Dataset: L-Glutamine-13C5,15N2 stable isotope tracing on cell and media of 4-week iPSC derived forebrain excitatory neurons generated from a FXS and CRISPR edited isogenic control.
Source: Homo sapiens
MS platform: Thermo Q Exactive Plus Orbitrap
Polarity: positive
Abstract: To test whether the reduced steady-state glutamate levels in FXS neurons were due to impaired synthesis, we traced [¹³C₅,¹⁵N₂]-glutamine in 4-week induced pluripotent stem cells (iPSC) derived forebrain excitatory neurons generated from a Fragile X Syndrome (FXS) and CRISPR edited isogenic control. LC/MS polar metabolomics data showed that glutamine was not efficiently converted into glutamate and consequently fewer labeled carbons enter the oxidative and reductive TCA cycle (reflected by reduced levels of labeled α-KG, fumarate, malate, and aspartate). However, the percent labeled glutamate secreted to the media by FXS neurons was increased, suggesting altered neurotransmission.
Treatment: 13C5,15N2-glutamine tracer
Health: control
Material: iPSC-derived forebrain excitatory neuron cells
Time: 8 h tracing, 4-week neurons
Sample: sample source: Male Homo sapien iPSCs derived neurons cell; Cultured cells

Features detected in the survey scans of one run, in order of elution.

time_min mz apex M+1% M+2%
10.38 142.948 1.2e5 - -
10.38 197.008 8.0e4 - -
10.38 223.955 5.8e4 - -
10.38 158.986 3.9e4 - -
10.41 233.150 6.6e4 - -
10.43 220.925 8.7e4 - -
10.43 203.007 8.3e4 - -
10.43 168.946 7.8e4 - -
10.43 117.139 4.9e4 - -
10.43 335.181 3.9e4 - -
10.43 222.921 3.7e4 - -
10.46 88.096 5.9e4 - -
10.46 290.269 4.6e4 - -
10.46 429.279 4.4e4 - -
10.46 110.097 4.2e4 - -
10.48 164.093 5.4e4 - -
10.48 84.064 5.2e4 - -
10.48 113.060 4.0e4 - -
10.48 120.102 3.9e4 - -
10.48 182.081 3.8e4 - -
10.48 215.158 3.7e4 - -
10.48 180.138 3.4e4 - -
10.51 263.160 6.9e4 - -
10.51 328.296 3.8e4 - -
10.51 293.171 3.8e4 - -
10.51 211.019 3.7e4 - -
10.53 140.021 4.7e4 - -
10.53 237.164 4.5e4 - -
10.53 164.107 3.9e4 - -
10.53 195.088 3.6e4 - -
10.53 191.139 3.5e4 - -
10.55 104.071 5.1e5 - -
10.55 215.973 1.4e5 - -
10.55 136.112 4.6e4 - -
10.55 212.165 4.4e4 - -
10.55 167.107 4.1e4 - -
10.55 226.180 3.9e4 - -
10.55 161.082 3.1e4 - -
10.58 214.939 7.3e4 - -
10.58 232.985 5.7e4 - -
10.58 174.998 5.3e4 - -
10.60 203.150 5.1e5 8 -
10.60 217.007 2.5e5 - -
10.60 156.949 2.2e5 - -
10.60 134.967 1.5e5 - -
10.60 195.025 1.4e5 - -
10.60 287.958 7.7e4 - -
10.60 196.941 5.9e4 - -
10.60 144.077 5.6e4 - -
10.60 172.922 5.6e4 - -
10.60 180.113 4.5e4 - -
10.60 194.154 4.5e4 - -
10.60 157.989 4.3e4 - -
10.60 286.958 4.2e4 - -
10.60 536.165 3.3e4 - -
10.63 154.990 3.9e4 - -
10.65 142.142 3.6e4 - -
10.67 204.913 6.5e4 - -
10.67 166.123 5.4e4 - -
10.67 116.082 4.1e4 - -
10.67 331.136 3.9e4 - -
10.67 185.129 3.2e4 - -
10.67 133.101 2.9e4 - -
10.70 388.181 1.2e5 - -
10.70 213.094 7.1e4 - -
10.70 212.105 5.5e4 - -
10.70 150.027 4.7e4 - -
10.70 184.133 4.6e4 - -
10.70 223.169 4.3e4 - -
10.70 215.094 4.3e4 - -
10.70 205.947 4.1e4 - -
10.70 170.093 4.0e4 - -
10.70 254.175 3.6e4 - -
10.72 316.140 5.4e5 9 -
10.72 224.112 2.5e5 - -
10.72 202.997 2.1e5 - -
10.72 326.280 3.9e4 - -
10.72 311.269 3.4e4 - -
10.75 142.939 4.9e5 - -
10.75 262.888 3.7e5 - -
10.75 183.965 3.0e5 - -
10.75 285.964 2.3e5 - -
10.75 166.015 2.3e5 - -
10.75 278.862 9.4e4 - -
10.75 401.869 8.7e4 - -
10.75 428.989 7.2e4 - -
10.75 212.087 7.2e4 - -
10.75 433.203 5.6e4 - -
10.75 191.180 5.5e4 - -
10.75 240.143 3.8e4 - -
10.77 214.091 5.4e5 - -
10.77 428.276 1.6e5 - -
10.77 276.964 9.6e4 - -
10.77 257.153 8.6e4 - -
10.77 396.914 8.2e4 - -
10.77 212.106 7.3e4 - -
10.77 292.942 6.9e4 - -
10.77 301.938 6.5e4 - -
10.77 220.916 6.0e4 - -
10.77 173.165 4.3e4 - -
